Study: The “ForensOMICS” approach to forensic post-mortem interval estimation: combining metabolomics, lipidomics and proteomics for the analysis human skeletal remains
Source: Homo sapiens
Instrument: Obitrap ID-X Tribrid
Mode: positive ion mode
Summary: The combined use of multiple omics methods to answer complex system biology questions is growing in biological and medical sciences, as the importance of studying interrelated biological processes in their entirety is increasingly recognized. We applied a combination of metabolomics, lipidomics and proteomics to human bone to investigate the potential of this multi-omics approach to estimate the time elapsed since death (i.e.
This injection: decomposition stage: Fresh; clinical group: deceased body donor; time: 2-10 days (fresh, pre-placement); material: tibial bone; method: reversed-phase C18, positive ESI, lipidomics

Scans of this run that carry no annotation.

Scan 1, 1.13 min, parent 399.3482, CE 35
{"mz_values": [117.0626, 129.0545, 213.0955, 296.2951, 300.8344, 364.0764, 381.0452],
 "intensity_values": [62, 77, 77, 100, 92, 84, 86]}

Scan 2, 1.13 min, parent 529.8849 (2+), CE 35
{"mz_values": [122.4506, 126.8261, 133.0860, 136.8701, 144.5404, 172.1404, 173.4592, 174.0646, 200.9001, 293.1597, 317.5641, 326.8451, 363.6195, 599.7537],
 "intensity_values": [7, 8, 14, 8, 11, 8, 100, 11, 10, 12, 12, 12, 10, 12]}

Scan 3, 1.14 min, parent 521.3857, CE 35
{"mz_values": [72.9627, 89.0600, 94.0281, 133.0861, 385.0021, 414.4351, 424.2232, 461.1369, 478.6680],
 "intensity_values": [56, 100, 48, 61, 60, 64, 59, 53, 64]}

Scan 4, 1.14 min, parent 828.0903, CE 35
{"mz_values": [88.1259, 89.0598, 94.8559, 97.1213, 97.8592, 107.8628, 113.8770, 178.0419, 240.1716, 263.8159, 266.9789, 707.6638],
 "intensity_values": [28, 49, 25, 28, 28, 39, 31, 50, 69, 45, 50, 100]}

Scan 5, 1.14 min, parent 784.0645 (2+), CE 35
{"mz_values": [164.0153, 173.4540, 173.4643, 177.1121, 215.0627, 382.7531, 411.8805, 723.8316, 784.0659, 958.4044, 961.2360, 987.4436, 1307.7346, 1522.0623],
 "intensity_values": [10, 36, 100, 16, 10, 10, 10, 12, 13, 11, 13, 12, 11, 16]}

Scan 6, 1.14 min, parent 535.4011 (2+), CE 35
{"mz_values": [133.0858, 137.3826, 151.1710, 158.7248, 173.4622, 177.1126, 187.2175, 187.5714, 195.7122, 203.2303, 205.5927, 221.1385, 267.4294, 496.0684],
 "intensity_values": [24, 9, 6, 7, 100, 9, 7, 8, 7, 7, 7, 10, 7, 9]}

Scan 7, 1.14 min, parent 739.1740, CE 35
{"mz_values": [89.0596, 95.0299, 119.8713, 132.0882, 132.9214, 136.0521, 246.7528, 280.0534, 302.3482, 392.2490, 482.9303, 568.3260, 694.1212, 722.5761],
 "intensity_values": [66, 64, 59, 78, 75, 71, 100, 88, 94, 97, 90, 98, 100, 99]}

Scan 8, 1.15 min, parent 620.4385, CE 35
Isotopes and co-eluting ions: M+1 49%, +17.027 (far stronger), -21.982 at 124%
{"mz_values": [89.0597, 124.9057, 133.0860, 182.0213, 233.1898, 257.9557, 277.2162, 348.8643, 420.8796, 510.7830, 535.5671, 584.7136, 603.4103, 620.4416],
 "intensity_values": [49, 18, 27, 18, 22, 18, 31, 20, 19, 18, 19, 20, 44, 100]}

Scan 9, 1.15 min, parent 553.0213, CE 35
{"mz_values": [89.0596, 115.0074, 133.0861, 167.8835, 312.8770, 455.1608, 456.2740],
 "intensity_values": [100, 38, 55, 35, 34, 41, 40]}

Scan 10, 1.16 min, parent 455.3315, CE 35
{"mz_values": [89.0596, 109.0308, 133.0859, 177.1125, 251.9698, 291.8799, 330.2285],
 "intensity_values": [100, 67, 67, 73, 56, 66, 73]}

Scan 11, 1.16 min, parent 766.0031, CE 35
{"mz_values": [97.1360, 105.0581, 111.0751, 124.1165, 158.0267, 259.8090, 341.3678, 357.8264, 491.0432, 563.5161, 627.4664],
 "intensity_values": [54, 47, 53, 54, 64, 70, 78, 79, 100, 91, 88]}

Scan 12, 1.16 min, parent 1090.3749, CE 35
{"mz_values": [105.9026, 122.8881, 126.1166, 176.1191, 443.1238, 479.3685, 598.2334, 664.7570],
 "intensity_values": [55, 74, 62, 64, 87, 100, 89, 96]}

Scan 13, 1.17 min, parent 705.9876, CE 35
{"mz_values": [89.0600, 108.0311, 134.0169, 144.8233, 281.1417, 486.1594, 510.8511, 549.0070, 573.2089],
 "intensity_values": [100, 62, 67, 63, 77, 64, 72, 69, 65]}

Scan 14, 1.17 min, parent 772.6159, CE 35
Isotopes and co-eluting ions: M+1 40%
{"mz_values": [89.0596, 133.0860, 142.8722, 221.1392, 430.7480, 459.5494, 512.8276, 613.9550],
 "intensity_values": [98, 100, 44, 65, 77, 68, 67, 82]}

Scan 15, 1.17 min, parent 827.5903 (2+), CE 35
{"mz_values": [168.0686, 173.4554, 173.4649, 212.6551, 302.6763, 427.0221, 728.4199, 778.4193, 853.7550, 871.7745, 969.0870],
 "intensity_values": [12, 72, 100, 13, 17, 15, 15, 16, 18, 17, 17]}

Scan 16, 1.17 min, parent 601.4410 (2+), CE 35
{"mz_values": [133.0859, 147.3452, 147.3548, 147.3643, 147.3745, 173.4606, 177.1120, 262.8447, 277.2109, 585.4505, 832.5700, 879.2072, 913.4320, 1117.5715],
 "intensity_values": [36, 20, 43, 22, 16, 100, 28, 14, 15, 18, 19, 14, 13, 14]}

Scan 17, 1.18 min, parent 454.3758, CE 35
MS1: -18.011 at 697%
{"mz_values": [88.8833, 89.0598, 133.0857, 153.9696, 231.9767, 293.7252],
 "intensity_values": [61, 100, 71, 68, 82, 71]}

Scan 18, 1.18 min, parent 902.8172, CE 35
{"mz_values": [114.9604, 133.0858, 136.1082, 177.1119, 182.8693, 182.8810, 216.8366, 249.1312, 310.2496, 381.9590, 603.5344],
 "intensity_values": [20, 67, 20, 33, 23, 22, 27, 29, 24, 29, 100]}

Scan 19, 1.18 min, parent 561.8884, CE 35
{"mz_values": [102.8271, 173.4562, 173.4660, 205.4727, 225.2680, 266.6568, 406.5154],
 "intensity_values": [12, 100, 82, 11, 13, 12, 13]}

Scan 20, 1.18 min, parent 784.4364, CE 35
{"mz_values": [89.0596, 97.0552, 98.0445, 122.1560, 133.0860, 143.8453, 155.0898, 242.7899, 667.7070],
 "intensity_values": [48, 40, 55, 64, 70, 57, 71, 79, 100]}

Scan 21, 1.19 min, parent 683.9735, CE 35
{"mz_values": [89.0599, 133.0862, 149.8996, 232.0038, 236.8473, 275.8914, 314.3404, 680.9633],
 "intensity_values": [100, 75, 67, 73, 63, 66, 69, 69]}

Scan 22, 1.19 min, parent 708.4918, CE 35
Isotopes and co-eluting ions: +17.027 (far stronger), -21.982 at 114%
{"mz_values": [89.0602, 133.0869, 182.0069, 227.2022, 327.0806, 376.8758, 383.1456, 439.2079, 495.2713, 551.3343, 607.3978, 663.4610, 691.4690, 708.5013],
 "intensity_values": [20, 14, 12, 22, 20, 11, 44, 72, 100, 58, 79, 94, 14, 79]}

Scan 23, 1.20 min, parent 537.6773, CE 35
{"mz_values": [89.0597, 98.0730, 124.0964, 133.0859, 146.8336, 227.2153, 308.7377, 412.7917, 424.1196, 431.6636],
 "intensity_values": [100, 58, 49, 92, 59, 58, 64, 54, 57, 53]}

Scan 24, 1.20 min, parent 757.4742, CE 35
{"mz_values": [89.0596, 97.0628, 133.0862, 207.1792, 268.0754, 362.1688, 363.8717, 414.2146, 666.6904, 689.8158],
 "intensity_values": [100, 38, 74, 67, 72, 86, 65, 80, 75, 74]}

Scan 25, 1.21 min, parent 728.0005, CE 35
{"mz_values": [87.0447, 89.0603, 100.1147, 126.0132, 133.0864, 140.9077, 177.1145, 189.9430, 280.0086, 455.3540, 583.9651],
 "intensity_values": [31, 100, 30, 32, 67, 29, 33, 32, 32, 30, 32]}

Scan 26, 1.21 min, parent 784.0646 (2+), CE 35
{"mz_values": [158.1919, 173.4543, 173.4634, 195.3606, 295.6544, 377.4662, 595.6841, 613.7084, 728.4542, 809.2305, 1117.6646, 1147.7731, 1274.7191, 1522.0396],
 "intensity_values": [10, 15, 100, 10, 12, 13, 15, 31, 13, 12, 17, 15, 14, 14]}

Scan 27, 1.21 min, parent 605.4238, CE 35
{"mz_values": [89.0598, 119.0246, 158.8361, 290.1665, 495.8299, 605.4243],
 "intensity_values": [7, 5, 5, 6, 6, 100]}

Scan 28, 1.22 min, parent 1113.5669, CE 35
{"mz_values": [129.1741, 146.9655, 150.9983, 358.2659, 386.4170, 781.2559, 936.2742, 996.3231],
 "intensity_values": [62, 77, 66, 89, 92, 100, 97, 98]}

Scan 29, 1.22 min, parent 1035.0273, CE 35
{"mz_values": [129.9897, 135.0100, 195.0363, 202.0797, 246.1087, 281.2024, 323.3456, 332.3571, 473.2895, 508.9372, 534.0168, 686.1029],
 "intensity_values": [60, 60, 73, 88, 82, 78, 99, 90, 84, 95, 100, 90]}

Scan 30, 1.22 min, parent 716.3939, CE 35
{"mz_values": [85.1015, 87.0447, 89.0603, 103.0396, 133.0869, 133.9170, 138.8598, 147.1844, 177.1132, 241.2177, 503.3113, 505.7290, 618.8643, 699.4897],
 "intensity_values": [19, 23, 100, 29, 83, 14, 15, 17, 26, 30, 44, 16, 18, 28]}

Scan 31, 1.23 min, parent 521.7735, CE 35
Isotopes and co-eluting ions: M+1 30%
{"mz_values": [89.0597, 109.0648, 133.0855, 136.1021, 152.1059, 183.1847, 220.8948, 224.9485, 230.7870, 345.2696, 359.1458],
 "intensity_values": [100, 54, 65, 56, 57, 63, 56, 53, 59, 61, 55]}

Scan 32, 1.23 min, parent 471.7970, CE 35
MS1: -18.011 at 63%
{"mz_values": [72.0601, 87.8615, 89.0597, 133.0858, 164.9827, 220.8759, 253.1439, 294.0699, 309.7340, 339.4156, 393.7238],
 "intensity_values": [77, 78, 80, 100, 71, 72, 64, 73, 71, 64, 64]}

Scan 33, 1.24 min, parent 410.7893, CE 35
{"mz_values": [71.3057, 96.5833, 97.3479, 107.8052, 129.9180, 173.4535, 173.4617, 173.4688, 200.4015, 321.7723],
 "intensity_values": [8, 8, 8, 7, 7, 21, 100, 20, 7, 9]}

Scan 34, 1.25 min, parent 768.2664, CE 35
{"mz_values": [87.0439, 89.0597, 89.0845, 92.9496, 104.0265, 104.0520, 104.9652, 133.0858, 157.0346, 177.1121, 415.8643, 435.2861, 689.0892],
 "intensity_values": [74, 68, 40, 48, 47, 46, 42, 87, 66, 100, 97, 88, 95]}

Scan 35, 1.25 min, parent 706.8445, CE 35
{"mz_values": [87.0445, 89.0602, 97.9982, 177.1128, 258.9497, 282.0243, 324.0094, 424.3291, 567.3925, 638.1439],
 "intensity_values": [64, 100, 31, 38, 29, 32, 33, 33, 35, 45]}

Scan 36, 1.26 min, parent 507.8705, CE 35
{"mz_values": [73.0283, 89.0597, 133.0859, 139.9670, 142.8887, 164.9208, 177.1116, 278.0320, 335.0298, 359.6711],
 "intensity_values": [37, 100, 62, 39, 31, 43, 48, 37, 39, 39]}

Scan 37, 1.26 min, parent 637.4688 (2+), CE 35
{"mz_values": [132.4654, 133.0862, 139.1126, 141.8982, 142.5810, 171.7289, 173.4537, 173.4630, 206.1171, 215.6467, 324.2688, 602.9443, 678.7621, 923.6820],
 "intensity_values": [7, 19, 7, 7, 6, 7, 21, 100, 9, 8, 9, 9, 10, 10]}

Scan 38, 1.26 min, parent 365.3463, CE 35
{"mz_values": [67.9400, 98.0560, 99.8997, 164.9206, 262.2817, 265.2480, 289.2592, 355.1810],
 "intensity_values": [57, 61, 65, 100, 60, 66, 72, 60]}

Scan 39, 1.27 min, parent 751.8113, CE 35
{"mz_values": [94.8602, 95.0213, 96.1203, 102.0098, 140.9188, 147.9881, 266.0200, 351.4270, 435.2245, 650.0168],
 "intensity_values": [43, 39, 54, 42, 58, 62, 76, 85, 100, 81]}

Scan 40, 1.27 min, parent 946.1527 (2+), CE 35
{"mz_values": [173.4549, 173.4641, 243.7195, 245.6917, 283.6630, 340.2641, 343.8899, 421.5027, 719.0840, 729.1254, 859.1287, 1533.2102, 1617.7526, 1822.6692],
 "intensity_values": [34, 100, 11, 11, 11, 13, 12, 14, 11, 12, 11, 13, 14, 14]}

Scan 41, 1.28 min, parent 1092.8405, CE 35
{"mz_values": [111.8789, 133.0858, 177.1123, 203.0421, 240.1551, 248.0213, 646.7460, 892.2173, 1021.7127],
 "intensity_values": [17, 100, 60, 23, 27, 27, 26, 31, 33]}

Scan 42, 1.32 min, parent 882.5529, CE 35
{"mz_values": [173.4586, 177.1121, 180.0057, 199.1249, 235.0711, 297.3357, 329.2138, 412.1662, 517.7034, 626.5266, 683.0745, 684.7856, 756.6989, 879.9199],
 "intensity_values": [100, 25, 8, 10, 8, 9, 10, 8, 9, 8, 8, 8, 8, 9]}

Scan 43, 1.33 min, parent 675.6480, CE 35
{"mz_values": [168.1073, 173.4538, 173.4634, 177.1121, 199.1253, 221.1384, 229.6517, 239.1495, 243.1512, 273.6783, 283.1754, 418.4163, 459.2798, 537.9459],
 "intensity_values": [17, 19, 100, 71, 30, 54, 12, 11, 16, 16, 16, 11, 12, 12]}

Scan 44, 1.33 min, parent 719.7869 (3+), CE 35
{"mz_values": [173.4587, 177.1119, 199.1257, 207.6389, 221.1384, 283.1761, 293.3254, 297.7801, 300.1953, 461.1355, 828.5115, 1420.7657, 1600.1681, 1922.3073],
 "intensity_values": [100, 92, 28, 25, 40, 20, 18, 17, 16, 17, 22, 17, 20, 32]}

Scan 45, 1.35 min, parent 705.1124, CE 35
{"mz_values": [87.0447, 89.0603, 90.0635, 102.0682, 117.0918, 131.0711, 133.0869, 134.0900, 177.1134, 178.1165, 221.1396, 276.8483, 635.7957, 692.8976],
 "intensity_values": [41, 100, 9, 11, 8, 13, 65, 9, 38, 8, 16, 7, 8, 7]}

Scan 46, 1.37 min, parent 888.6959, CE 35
{"mz_values": [92.9304, 133.0858, 177.1125, 196.8167, 316.8225, 338.3904, 364.4434, 476.4275, 539.9489],
 "intensity_values": [12, 100, 32, 21, 25, 23, 23, 26, 25]}

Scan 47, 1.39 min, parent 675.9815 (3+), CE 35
{"mz_values": [173.4558, 173.4655, 177.1122, 199.1247, 201.3038, 221.1382, 265.1646, 310.3520, 384.5023, 678.4254, 935.3177, 1367.4064, 1541.6494, 1865.0482],
 "intensity_values": [98, 100, 60, 15, 14, 25, 15, 12, 16, 15, 14, 15, 14, 16]}

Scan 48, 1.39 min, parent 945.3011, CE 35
{"mz_values": [103.9016, 108.0067, 109.9872, 120.9239, 133.0863, 176.0010, 177.1122, 214.1107, 265.0321, 556.0487, 568.5782, 622.4369],
 "intensity_values": [30, 26, 31, 35, 100, 40, 48, 46, 39, 53, 66, 44]}

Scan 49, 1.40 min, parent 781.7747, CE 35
{"mz_values": [89.0595, 98.9975, 109.1219, 127.9589, 133.0859, 138.1187, 149.0043, 178.1592, 208.1514, 213.0876, 335.8115, 433.9627, 498.9988, 532.3946],
 "intensity_values": [89, 44, 40, 43, 100, 43, 40, 69, 54, 59, 57, 64, 73, 63]}

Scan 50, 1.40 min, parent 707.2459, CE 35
{"mz_values": [87.0444, 89.0603, 129.0192, 133.0868, 161.9794, 221.1400, 306.6900, 373.6526, 421.8009],
 "intensity_values": [55, 100, 38, 91, 37, 56, 36, 36, 43]}

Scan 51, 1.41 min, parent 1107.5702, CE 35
{"mz_values": [133.0858, 171.0763, 209.2687, 249.7943, 282.9465, 287.3277, 331.9284, 417.1705, 469.3823, 545.1353, 584.7585, 649.3050, 669.9081, 844.8840],
 "intensity_values": [100, 95, 58, 63, 59, 57, 65, 64, 62, 79, 70, 66, 66, 62]}

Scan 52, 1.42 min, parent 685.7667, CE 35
{"mz_values": [173.4611, 177.1120, 221.1387, 236.5573, 237.5462, 240.4016, 273.6352, 390.5480, 469.7010, 477.7183, 508.9956, 561.1754, 668.5384, 683.5449],
 "intensity_values": [100, 19, 13, 8, 8, 8, 8, 9, 9, 9, 8, 11, 16, 8]}

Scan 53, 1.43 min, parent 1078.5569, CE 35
{"mz_values": [133.0857, 161.9394, 271.8419, 287.1161, 447.9767, 518.6663, 568.3550, 582.0959, 677.9792, 693.5760, 830.3735],
 "intensity_values": [100, 51, 69, 64, 63, 74, 81, 81, 69, 71, 73]}

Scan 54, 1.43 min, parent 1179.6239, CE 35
{"mz_values": [135.9021, 153.0375, 155.0815, 171.0766, 186.7776, 207.0168, 238.0015, 241.7738, 327.4071, 336.0829, 351.1265, 385.9807, 738.5244, 1015.0836],
 "intensity_values": [65, 64, 65, 85, 72, 71, 75, 71, 75, 89, 83, 74, 86, 100]}

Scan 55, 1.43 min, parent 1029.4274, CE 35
{"mz_values": [111.0292, 119.8905, 165.0228, 173.1716, 265.8051, 320.9528, 374.7715, 443.0890, 458.2667, 591.4584, 759.1306],
 "intensity_values": [50, 59, 84, 64, 100, 83, 82, 81, 83, 88, 99]}

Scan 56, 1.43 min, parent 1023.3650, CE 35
{"mz_values": [121.8549, 171.0762, 173.0592, 192.8373, 359.9841, 424.0949, 449.3488, 1019.1763],
 "intensity_values": [56, 85, 79, 66, 78, 79, 86, 100]}

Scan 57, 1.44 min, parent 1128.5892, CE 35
{"mz_values": [121.1582, 142.9986, 174.1322, 215.2535, 240.8921, 378.8631, 458.9547, 481.0600, 562.9809, 735.4653, 1060.1268],
 "intensity_values": [43, 52, 54, 100, 59, 70, 71, 68, 81, 81, 86]}

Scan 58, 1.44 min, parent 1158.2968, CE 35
{"mz_values": [125.0821, 127.0862, 280.3384, 400.6727, 479.1121, 678.4695, 856.5795, 975.9372, 976.2459],
 "intensity_values": [64, 55, 82, 90, 100, 89, 96, 85, 84]}

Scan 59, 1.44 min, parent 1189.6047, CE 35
{"mz_values": [113.8994, 130.8498, 143.0814, 152.1887, 174.0065, 344.7131, 415.9626, 584.0719, 732.2145, 771.9888, 793.2328, 935.7840],
 "intensity_values": [52, 67, 67, 68, 80, 79, 87, 90, 98, 82, 100, 99]}

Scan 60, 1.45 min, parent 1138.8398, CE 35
{"mz_values": [136.9010, 158.8074, 182.0708, 183.1114, 271.0152, 320.8203, 344.2288, 379.2002, 406.0774, 640.6616, 774.9791, 1106.1533],
 "intensity_values": [65, 71, 76, 79, 78, 80, 91, 76, 79, 84, 100, 95]}

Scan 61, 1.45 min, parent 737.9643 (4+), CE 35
{"mz_values": [156.6428, 169.2087, 173.4494, 173.4556, 173.4646, 229.1337, 254.4611, 264.5517, 486.2334, 719.3562, 1922.2867],
 "intensity_values": [8, 8, 16, 58, 100, 9, 9, 10, 10, 11, 17]}

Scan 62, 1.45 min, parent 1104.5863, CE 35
{"mz_values": [149.0131, 153.1387, 158.1157, 244.2363, 259.9974, 262.8953, 459.4766, 471.7737, 611.5370, 750.6992, 774.9965, 914.7517],
 "intensity_values": [60, 65, 73, 73, 81, 91, 84, 81, 94, 83, 100, 85]}

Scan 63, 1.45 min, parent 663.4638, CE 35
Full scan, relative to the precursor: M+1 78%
{"mz_values": [89.0598, 124.9221, 287.2432, 305.1276, 327.0794, 383.1436, 439.2050, 495.2688, 522.3124, 551.3323, 607.3939, 663.4683],
 "intensity_values": [3, 2, 3, 2, 9, 7, 11, 18, 3, 8, 13, 100]}

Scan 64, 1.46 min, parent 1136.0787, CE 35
{"mz_values": [111.1236, 127.0863, 155.0816, 171.0768, 199.1074, 288.3245, 409.8334, 424.1176, 479.6882, 529.3673, 750.4378, 815.5236, 1053.4681, 1133.0665],
 "intensity_values": [48, 61, 66, 63, 70, 85, 69, 75, 81, 82, 85, 81, 83, 100]}

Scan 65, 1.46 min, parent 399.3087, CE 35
{"mz_values": [71.0856, 353.4345, 399.3099],
 "intensity_values": [4, 5, 100]}

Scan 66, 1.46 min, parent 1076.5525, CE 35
{"mz_values": [111.9174, 120.0807, 125.8871, 128.0703, 135.8823, 143.0813, 162.1466, 171.0760, 325.1139, 341.3572, 374.7015, 476.8350, 632.2917, 861.8372],
 "intensity_values": [38, 34, 30, 37, 32, 55, 41, 100, 46, 49, 48, 49, 53, 54]}

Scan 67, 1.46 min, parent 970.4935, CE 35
{"mz_values": [109.0887, 119.0267, 128.8884, 171.0764, 211.1743, 214.7870, 254.2312, 295.8997, 296.9590, 355.0801, 546.7451],
 "intensity_values": [47, 57, 58, 89, 85, 76, 79, 86, 92, 100, 98]}

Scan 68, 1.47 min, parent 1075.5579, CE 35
{"mz_values": [127.0865, 143.0817, 155.1091, 171.0764, 202.9866, 207.1536, 335.9777, 441.6656, 508.6190, 515.9898, 569.3224, 581.7122, 798.1061, 870.7906],
 "intensity_values": [63, 56, 51, 100, 53, 57, 59, 64, 56, 55, 56, 60, 63, 57]}

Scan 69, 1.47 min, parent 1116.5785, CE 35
{"mz_values": [127.0866, 129.9616, 143.0811, 162.0695, 171.0762, 260.9814, 278.0619, 458.1732, 918.4911, 1107.5500],
 "intensity_values": [68, 59, 71, 68, 100, 76, 73, 79, 76, 89]}

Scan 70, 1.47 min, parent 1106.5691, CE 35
{"mz_values": [127.0865, 141.1011, 143.0813, 151.9822, 171.0761, 237.0983, 277.7984, 458.0997, 627.6228, 773.9173, 848.8882, 1106.5770],
 "intensity_values": [49, 35, 48, 48, 100, 49, 47, 48, 50, 56, 57, 96]}

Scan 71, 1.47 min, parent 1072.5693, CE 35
{"mz_values": [143.0815, 155.0812, 171.0764, 235.1726, 242.1142, 366.1779, 383.3723, 426.2473, 564.9258, 796.6396, 843.9477, 973.3610, 982.6979, 1051.1436],
 "intensity_values": [64, 65, 100, 55, 64, 55, 54, 89, 59, 64, 59, 59, 59, 64]}

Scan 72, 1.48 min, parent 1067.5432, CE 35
{"mz_values": [130.8462, 142.0489, 143.0818, 171.0762, 216.8707, 226.1183, 268.1288, 308.8979, 471.9302, 474.8029, 512.4880, 609.1269, 752.9144, 1067.5515],
 "intensity_values": [39, 39, 56, 100, 49, 59, 63, 50, 50, 56, 56, 65, 57, 82]}

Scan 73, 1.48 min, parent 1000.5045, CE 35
{"mz_values": [112.0646, 112.9749, 169.0979, 171.0766, 225.7498, 254.9527, 311.8361, 314.3657, 417.6946, 579.5347, 636.6428, 813.1533, 820.0280],
 "intensity_values": [26, 24, 31, 100, 38, 39, 35, 44, 41, 37, 42, 40, 39]}

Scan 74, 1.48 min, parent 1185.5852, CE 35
{"mz_values": [143.0812, 155.0817, 158.0991, 171.0760, 300.2055, 312.6744, 550.0360, 865.1337, 935.4653, 935.7366, 1146.4878, 1179.2679, 1185.5985],
 "intensity_values": [24, 21, 24, 45, 25, 24, 25, 27, 39, 28, 28, 31, 100]}

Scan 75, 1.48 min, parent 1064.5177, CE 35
{"mz_values": [127.0865, 151.9091, 155.0815, 192.9007, 242.8750, 407.0059, 634.5913, 666.6644, 774.2858, 856.1747, 1064.5228],
 "intensity_values": [73, 65, 85, 77, 99, 86, 93, 86, 95, 93, 100]}

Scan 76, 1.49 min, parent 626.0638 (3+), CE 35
{"mz_values": [173.4547, 173.4637, 177.1122, 189.1675, 221.1379, 229.6508, 309.1911, 353.2162, 366.6610, 586.5784, 608.8133, 675.1689, 1027.8553, 1482.4167],
 "intensity_values": [25, 100, 63, 12, 29, 17, 13, 12, 11, 14, 11, 12, 14, 17]}

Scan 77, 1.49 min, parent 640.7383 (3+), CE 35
{"mz_values": [173.4602, 177.1123, 207.6391, 221.1384, 243.1523, 265.1652, 270.8397, 282.9272, 623.5094, 667.2040, 1102.2567, 1126.3237, 1444.3203, 1921.1099],
 "intensity_values": [100, 36, 11, 18, 9, 12, 10, 8, 13, 8, 8, 9, 8, 8]}

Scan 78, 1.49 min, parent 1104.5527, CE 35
{"mz_values": [127.0869, 139.0602, 143.0815, 154.0760, 155.0815, 165.2058, 171.0766, 178.9956, 226.1197, 528.0681, 534.1497, 624.7063, 1083.8844, 1104.5480],
 "intensity_values": [21, 19, 33, 21, 31, 20, 42, 21, 26, 29, 28, 25, 26, 100]}

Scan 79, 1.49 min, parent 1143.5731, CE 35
{"mz_values": [109.0728, 127.0865, 171.0763, 203.2070, 433.8481, 478.3978, 600.9860, 643.2432, 713.3538, 1009.1914, 1143.5789],
 "intensity_values": [11, 17, 31, 16, 18, 17, 17, 23, 18, 19, 100]}

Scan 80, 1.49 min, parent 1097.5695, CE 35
{"mz_values": [127.0864, 154.1753, 155.0816, 169.1324, 169.9612, 171.0767, 186.1393, 344.8833, 461.3763, 684.7249, 830.3509, 861.7471, 914.2883, 1097.5570],
 "intensity_values": [24, 17, 22, 17, 15, 37, 15, 19, 18, 19, 19, 19, 19, 100]}

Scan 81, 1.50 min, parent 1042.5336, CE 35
{"mz_values": [119.0686, 120.0806, 127.0863, 129.1025, 137.9390, 143.8361, 155.0818, 169.1335, 171.0764, 244.9958, 255.1605, 519.6512, 597.5185, 1042.5374],
 "intensity_values": [12, 12, 21, 13, 13, 12, 16, 15, 26, 17, 17, 19, 20, 100]}

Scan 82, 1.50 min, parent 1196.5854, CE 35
{"mz_values": [110.0942, 131.8272, 171.0768, 189.8944, 201.8180, 288.2804, 331.9801, 415.4431, 640.0284, 884.6360],
 "intensity_values": [33, 44, 100, 54, 53, 58, 53, 56, 71, 57]}

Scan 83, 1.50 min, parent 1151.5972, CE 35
{"mz_values": [120.0806, 143.0816, 171.0769, 214.1197, 226.1189, 236.1850, 242.1507, 383.0417, 529.2457, 622.7032, 850.4222, 1002.8302, 1135.0819, 1151.5945],
 "intensity_values": [19, 31, 27, 19, 24, 20, 23, 23, 21, 25, 21, 21, 23, 100]}

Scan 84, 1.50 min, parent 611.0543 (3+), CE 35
{"mz_values": [173.4539, 173.4633, 175.0970, 177.1123, 199.1253, 221.1383, 243.1512, 251.6649, 283.1750, 309.1913, 353.2181, 397.2447, 490.0858, 1514.3007],
 "intensity_values": [21, 100, 8, 34, 19, 32, 14, 7, 7, 8, 12, 8, 6, 7]}

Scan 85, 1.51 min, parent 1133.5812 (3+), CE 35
{"mz_values": [163.2572, 169.4296, 171.0765, 173.4575, 173.4670, 199.4439, 200.6999, 209.3858, 211.7356, 230.2305, 1133.5734],
 "intensity_values": [6, 4, 9, 74, 23, 4, 4, 4, 4, 5, 100]}

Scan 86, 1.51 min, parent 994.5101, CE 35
{"mz_values": [110.0395, 112.0866, 120.0809, 127.0868, 129.0400, 129.1025, 171.0762, 179.8036, 307.0579, 340.0721, 426.2471, 637.5136, 699.5937, 716.0306],
 "intensity_values": [37, 39, 52, 53, 40, 54, 89, 59, 57, 51, 100, 56, 58, 65]}

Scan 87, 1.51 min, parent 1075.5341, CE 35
{"mz_values": [103.0485, 108.0420, 120.9274, 127.0864, 129.1024, 143.0817, 155.0803, 171.0765, 201.1149, 448.4128, 639.3156, 948.4808, 1066.0382],
 "intensity_values": [30, 31, 39, 68, 100, 53, 47, 100, 50, 56, 56, 60, 59]}

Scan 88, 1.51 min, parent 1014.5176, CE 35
{"mz_values": [127.0867, 129.1020, 155.0818, 167.0808, 169.1338, 171.0762, 226.1188, 261.8864, 472.0979, 489.9625, 515.2996, 600.0457, 724.4487, 1014.5198],
 "intensity_values": [12, 19, 16, 13, 15, 23, 20, 13, 13, 13, 15, 13, 12, 100]}

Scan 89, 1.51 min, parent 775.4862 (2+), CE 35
{"mz_values": [133.0859, 173.4548, 173.4643, 177.1123, 199.1259, 221.1383, 229.6518, 345.2927, 397.2438, 441.2693, 766.9714, 1136.6902, 1180.7252, 1224.7513],
 "intensity_values": [100, 25, 62, 45, 9, 36, 10, 9, 11, 11, 11, 9, 14, 16]}

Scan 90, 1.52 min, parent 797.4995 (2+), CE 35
{"mz_values": [133.0860, 173.4610, 175.0965, 177.1123, 199.1254, 221.1386, 283.1758, 353.2188, 788.9872, 797.5011, 1223.2842, 1268.7676, 1312.8000, 1572.4285],
 "intensity_values": [100, 92, 11, 49, 16, 24, 14, 9, 10, 10, 9, 12, 11, 10]}

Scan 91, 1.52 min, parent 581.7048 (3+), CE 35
{"mz_values": [155.0990, 173.4608, 175.0969, 177.1122, 199.1253, 221.1384, 243.1517, 243.6534, 265.1647, 283.1748, 353.2171, 767.4642, 784.4908, 872.5424],
 "intensity_values": [18, 95, 16, 100, 57, 84, 37, 15, 16, 23, 24, 24, 19, 16]}
